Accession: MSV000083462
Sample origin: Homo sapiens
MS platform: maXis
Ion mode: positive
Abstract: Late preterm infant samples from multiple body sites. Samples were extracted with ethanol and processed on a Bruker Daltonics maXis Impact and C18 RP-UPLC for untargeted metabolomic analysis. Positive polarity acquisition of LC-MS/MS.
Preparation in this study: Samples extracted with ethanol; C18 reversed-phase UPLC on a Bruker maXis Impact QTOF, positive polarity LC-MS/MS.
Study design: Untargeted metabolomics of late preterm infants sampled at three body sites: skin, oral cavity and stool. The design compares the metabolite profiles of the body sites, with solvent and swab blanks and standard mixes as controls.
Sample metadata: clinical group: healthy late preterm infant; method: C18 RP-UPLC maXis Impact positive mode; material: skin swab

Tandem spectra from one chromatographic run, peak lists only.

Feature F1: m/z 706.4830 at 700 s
706.4858 100
679.4611 4
621.4211 4
505.3391 3
496.3289 4
467.3103 5
447.2913 3
438.2923 4
409.7712 3
409.2711 5
408.2607 2
389.2571 4
380.2503 2
175.1378 3

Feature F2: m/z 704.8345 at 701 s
583.3934 38
563.3780 65
554.3766 37
525.8508 36
505.3386 60
467.3106 100
447.2936 53
438.2899 61
409.2679 74
389.2523 60
380.2469 56
351.2282 40
175.1350 46
117.0913 44

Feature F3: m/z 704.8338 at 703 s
679.4587 81
563.3705 50
505.3371 66
496.3344 77
467.3104 72
447.2948 80
438.2875 100
409.7741 41
409.2682 89
389.2511 49
380.2461 60
313.1973 42
186.1232 46
117.0920 51

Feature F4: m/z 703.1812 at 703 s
679.4598 77
621.4194 68
563.3757 66
525.3535 55
505.3363 53
496.8348 48
496.3306 65
467.3098 69
447.2929 70
438.7923 52
438.2904 100
409.2663 78
389.2533 57
380.2489 59

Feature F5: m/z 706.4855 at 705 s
706.4844 100
679.4623 3
621.4199 3
525.3565 2
505.3378 3
496.3311 3
467.8125 2
467.3135 4
447.2943 3
438.2918 3
409.7693 3
409.2685 3
389.2495 3
380.2486 3

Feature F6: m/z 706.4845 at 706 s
706.4836 100
679.4599 4
621.4227 3
563.3777 3
505.3373 3
496.3299 3
467.8121 3
467.3073 5
447.2937 4
438.7908 3
438.2897 4
409.2685 3
389.2502 3
380.2476 3

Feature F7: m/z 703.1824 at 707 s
679.4655 61
621.4215 55
563.3788 61
525.3507 48
505.3358 57
496.3317 61
467.3087 100
447.2919 62
438.7882 51
438.2896 67
409.2676 58
389.2563 58
380.2493 60
313.1995 43

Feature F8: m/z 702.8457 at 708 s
679.4594 58
621.4184 65
554.3723 48
525.3536 50
505.3334 65
496.8324 54
496.3319 77
467.3099 100
447.2947 76
438.2892 93
409.7713 54
409.2710 86
389.2553 63
380.2493 69

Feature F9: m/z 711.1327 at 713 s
708.1575 16
707.8223 57
707.4873 100
707.1446 17
706.8098 9
706.4944 5

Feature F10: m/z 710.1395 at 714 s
707.8235 10
707.4854 23
707.1523 57
706.8186 100
706.4835 100
706.3610 2
706.1500 8

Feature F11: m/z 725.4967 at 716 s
725.4936 100
706.1484 6
496.3236 5
467.3061 5
438.2916 10
409.2786 6
380.7487 5
351.2314 5
215.1398 6

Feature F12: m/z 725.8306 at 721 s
725.8317 100
679.4589 3
621.4241 2
525.3545 3
505.3380 2
496.3360 3
467.2965 2
447.2861 3
438.7912 3
438.2882 5
409.7702 2
409.2696 4
389.2521 2
380.2463 5

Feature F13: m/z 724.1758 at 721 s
679.4630 83
621.4199 50
525.3506 100
505.3270 39
496.8177 34
496.3301 55
467.8074 36
467.3095 39
447.2974 49
438.7938 52
438.2855 56
409.2620 45
175.1320 35
157.1226 39

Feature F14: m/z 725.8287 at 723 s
725.8306 100
621.4187 3
555.3684 2
505.3400 2
496.3276 3
467.3057 3
447.2980 5
438.7937 3
438.2811 5
409.7718 2
409.2666 4
351.2288 3
117.0896 3
99.0805 2

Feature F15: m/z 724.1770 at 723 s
679.4506 92
563.3732 82
525.3524 72
505.3331 67
496.8383 66
496.3368 82
467.8175 94
467.3216 69
447.2966 74
438.7881 85
438.2852 64
409.2760 68
389.2501 68
380.2518 100

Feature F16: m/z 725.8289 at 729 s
725.8300 100
706.1477 1
679.4600 1
563.3677 1
525.8485 1
496.3351 1
467.3085 2
447.2926 1
438.2925 1
409.7677 2
409.2706 2
380.2477 1
273.1891 1
216.9230 1
